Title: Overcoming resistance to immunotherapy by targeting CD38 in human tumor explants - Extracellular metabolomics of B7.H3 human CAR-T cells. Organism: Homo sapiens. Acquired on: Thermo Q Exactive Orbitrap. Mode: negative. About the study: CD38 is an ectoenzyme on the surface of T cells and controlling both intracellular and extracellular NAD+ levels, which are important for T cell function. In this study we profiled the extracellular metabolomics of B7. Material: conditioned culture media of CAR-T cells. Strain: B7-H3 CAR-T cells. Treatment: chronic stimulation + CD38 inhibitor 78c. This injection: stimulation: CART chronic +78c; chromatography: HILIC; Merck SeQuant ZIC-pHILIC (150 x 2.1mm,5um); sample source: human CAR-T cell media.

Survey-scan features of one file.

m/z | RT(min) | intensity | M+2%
270.251 | 1.79 | 3.2e5 | -
307.157 | 1.79 | 3.0e5 | -
349.111 | 1.79 | 2.8e5 | -
213.186 | 1.79 | 2.6e5 | -
258.241 | 1.79 | 2.6e5 | -
231.069 | 1.81 | 1.2e6 | -
379.215 | 1.81 | 1.1e6 | -
280.621 | 1.81 | 7.8e5 | -
327.163 | 1.81 | 7.5e5 | -
225.185 | 1.81 | 6.9e5 | -
482.174 | 1.81 | 5.3e5 | -
317.211 | 1.81 | 5.1e5 | -
295.227 | 1.81 | 3.9e5 | -
337.238 | 1.81 | 3.9e5 | -
230.090 | 1.81 | 3.7e5 | -
267.196 | 1.81 | 3.2e5 | -
343.249 | 1.81 | 3.1e5 | -
267.107 | 1.81 | 2.7e5 | -
223.028 | 1.83 | 1.2e6 | -
359.222 | 1.83 | 1.0e6 | -
293.644 | 1.83 | 9.8e5 | -
333.206 | 1.83 | 6.3e5 | -
265.180 | 1.83 | 4.3e5 | -
255.069 | 1.83 | 3.9e5 | -
375.217 | 1.83 | 3.7e5 | -
294.652 | 1.83 | 3.5e5 | -
240.058 | 1.83 | 3.3e5 | -
199.170 | 1.85 | 2.2e6 | -
271.227 | 1.85 | 1.3e6 | -
329.169 | 1.85 | 8.4e5 | -
482.293 | 1.85 | 7.8e5 | -
285.043 | 1.85 | 6.8e5 | -
241.180 | 1.85 | 5.4e5 | -
221.154 | 1.85 | 5.0e5 | -
381.080 | 1.85 | 4.9e5 | -
311.222 | 1.85 | 4.6e5 | -
401.087 | 1.85 | 4.5e5 | -
285.206 | 1.85 | 4.3e5 | -
385.038 | 1.85 | 3.4e5 | -
195.139 | 1.85 | 2.7e5 | -
